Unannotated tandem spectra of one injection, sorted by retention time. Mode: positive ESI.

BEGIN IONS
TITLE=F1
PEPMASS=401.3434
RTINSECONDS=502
383.1219 102
329.0791 342
311.0897 176
202.0732 89
201.0826 999
183.0894 76
129.0613 107
END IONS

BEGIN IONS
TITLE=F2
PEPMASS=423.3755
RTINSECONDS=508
407.1208 215
406.1790 661
405.2663 999
404.9434 290
376.3347 152
369.0779 345
295.0632 429
251.1210 213
222.9934 201
191.1158 188
END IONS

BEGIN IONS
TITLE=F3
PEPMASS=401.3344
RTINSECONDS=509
384.2461 51
383.1689 229
382.2086 65
329.1025 345
310.9830 159
255.0645 50
202.0862 141
201.0690 999
183.0631 98
129.0585 85
END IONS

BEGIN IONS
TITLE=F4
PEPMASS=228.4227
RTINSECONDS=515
223.2435 263
210.1054 295
209.1260 999
208.9673 506
206.8340 190
205.8341 761
192.0839 290
191.1465 257
184.8655 420
135.1157 607
END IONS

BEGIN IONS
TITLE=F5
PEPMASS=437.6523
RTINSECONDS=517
421.3862 103
420.1271 133
419.2712 252
418.2411 143
378.0609 115
361.1479 152
360.0854 170
336.0865 285
304.0913 162
303.0734 999
END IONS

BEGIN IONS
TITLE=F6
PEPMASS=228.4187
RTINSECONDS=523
210.9496 149
209.1248 999
208.8608 251
199.1682 99
198.1342 314
197.2407 87
191.1831 97
188.8965 83
181.1780 105
171.1674 186
END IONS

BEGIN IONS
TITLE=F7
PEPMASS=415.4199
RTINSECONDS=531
398.1639 76
397.1351 282
295.0367 353
277.0039 172
258.9652 98
247.1082 77
151.1373 47
133.0755 139
120.0819 64
119.0740 999
END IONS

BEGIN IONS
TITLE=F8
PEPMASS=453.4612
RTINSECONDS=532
437.5222 441
436.3515 473
435.1327 999
395.1468 829
392.3133 400
391.7113 382
369.0667 647
364.3369 419
283.1426 736
280.9633 358
END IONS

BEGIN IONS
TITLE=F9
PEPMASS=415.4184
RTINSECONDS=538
398.1105 71
397.1777 343
295.0051 304
279.0269 88
277.0361 185
247.0125 61
133.0664 206
126.9839 98
120.0293 122
119.1041 999
END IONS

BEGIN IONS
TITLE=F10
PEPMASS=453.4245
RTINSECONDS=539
437.1487 413
436.4362 475
436.1109 337
435.2676 999
434.1741 874
423.1654 226
418.0747 262
416.1117 389
394.1610 222
295.2345 202
END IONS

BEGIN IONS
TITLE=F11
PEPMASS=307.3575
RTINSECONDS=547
289.9180 416
289.2217 789
288.1108 999
287.1245 942
278.2108 255
261.2127 247
259.1724 881
243.0587 412
133.0486 308
113.0868 264
END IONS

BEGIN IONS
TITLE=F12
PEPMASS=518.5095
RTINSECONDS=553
502.2479 45
501.2742 233
500.2740 886
184.9988 63
184.0267 999
END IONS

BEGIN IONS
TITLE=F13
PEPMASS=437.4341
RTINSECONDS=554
420.1461 85
419.3072 220
373.3809 46
329.3806 65
304.0663 214
303.0773 999
295.1118 53
258.9955 48
252.2718 77
228.9695 52
END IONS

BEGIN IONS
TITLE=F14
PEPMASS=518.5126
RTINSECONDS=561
503.2254 47
502.2659 46
501.2465 230
500.2789 994
499.2329 84
471.1907 41
454.2311 44
184.0142 999
END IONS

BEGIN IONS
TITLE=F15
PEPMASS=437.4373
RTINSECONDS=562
435.4278 54
420.2116 127
419.1353 100
418.4107 71
417.2099 88
412.9913 76
401.1931 83
304.0594 242
303.0422 999
157.0301 61
END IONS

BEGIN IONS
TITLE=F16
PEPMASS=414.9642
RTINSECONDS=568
397.1781 105
396.2132 201
395.2298 999
377.2096 61
295.0497 90
279.0460 49
271.1312 58
183.0223 405
133.0470 61
119.0738 330
END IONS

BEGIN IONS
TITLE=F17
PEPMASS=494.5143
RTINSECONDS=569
478.3161 119
477.3092 235
476.2825 954
475.2526 55
465.2228 80
456.0840 51
447.7829 50
433.1328 90
363.1546 51
184.0289 999
END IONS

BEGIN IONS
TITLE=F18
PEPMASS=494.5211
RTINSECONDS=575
477.2710 256
476.2996 999
184.0199 260
END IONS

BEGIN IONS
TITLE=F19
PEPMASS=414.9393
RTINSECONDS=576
413.3171 143
397.1441 370
396.3248 273
395.1992 451
295.0014 341
272.1608 111
183.0290 117
173.0346 130
133.0684 262
119.1111 999
END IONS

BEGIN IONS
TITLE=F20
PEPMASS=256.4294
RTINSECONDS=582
239.1454 230
237.9939 268
237.2144 999
219.1271 811
213.1133 223
209.0338 211
156.0773 239
153.1183 338
139.0218 215
130.1188 811
END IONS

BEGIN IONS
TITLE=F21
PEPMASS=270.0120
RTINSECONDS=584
252.1404 173
251.1007 654
249.9959 458
240.2710 181
225.1643 525
211.9851 977
211.0387 999
156.0334 258
155.0183 730
149.0736 206
END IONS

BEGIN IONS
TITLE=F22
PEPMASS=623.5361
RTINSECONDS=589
570.1171 128
569.1467 550
552.1765 172
551.1465 478
496.1640 111
495.1662 350
477.2169 233
441.1816 213
423.1445 999
369.0617 309
END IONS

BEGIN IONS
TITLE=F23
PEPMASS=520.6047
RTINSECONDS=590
503.3065 188
502.2749 892
486.4197 51
186.0235 46
184.9771 100
184.0259 999
END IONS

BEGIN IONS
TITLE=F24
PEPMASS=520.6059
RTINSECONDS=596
503.2733 234
502.2805 999
184.0520 249
END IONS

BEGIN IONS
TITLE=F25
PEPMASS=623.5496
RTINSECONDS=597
605.2497 540
604.3105 380
569.2031 763
552.1218 262
551.1652 999
495.2258 713
477.2178 507
423.2033 943
369.1127 492
349.0889 341
END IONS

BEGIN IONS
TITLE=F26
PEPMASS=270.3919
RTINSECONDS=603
268.8030 332
253.1041 999
251.0897 688
240.1147 325
235.1627 681
233.1371 421
227.2517 394
217.1787 379
173.0548 415
161.0840 395
END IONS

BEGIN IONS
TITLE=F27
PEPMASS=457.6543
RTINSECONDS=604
400.3855 41
399.2966 195
398.3065 999
381.2941 97
380.3154 452
282.2530 46
158.0579 218
END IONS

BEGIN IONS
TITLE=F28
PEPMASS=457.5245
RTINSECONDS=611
441.3017 183
440.2770 261
439.2874 559
438.2132 169
426.2065 246
399.2924 241
398.2999 625
396.3035 999
380.3185 322
161.0182 151
END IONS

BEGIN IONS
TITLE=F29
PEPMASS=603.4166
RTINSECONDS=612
586.3962 439
585.4031 362
585.1108 186
584.4111 999
584.0917 186
583.5077 896
566.5360 245
566.3032 169
397.2258 210
371.1486 188
END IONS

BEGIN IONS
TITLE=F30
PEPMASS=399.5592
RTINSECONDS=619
383.1760 122
380.2538 52
339.2715 44
300.1122 147
299.1027 999
296.3058 138
225.0419 47
200.0383 43
199.0113 432
END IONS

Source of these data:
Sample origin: Fungi
MS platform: amaZon X
Preparation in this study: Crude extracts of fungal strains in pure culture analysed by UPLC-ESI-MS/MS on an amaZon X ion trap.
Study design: Crude extracts of many fungal strains isolated from plant root endosphere were profiled by UPLC-ESI-MS/MS for chemotaxonomy. Each run is a different strain in pure culture.
Method: UPLC-ESI-MS/MS, amaZon X
Setting: root endosphere isolate
Material: crude extract of pure fungal culture
Title: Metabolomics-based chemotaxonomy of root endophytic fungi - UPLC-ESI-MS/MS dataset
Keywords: Endophytes, Fungi
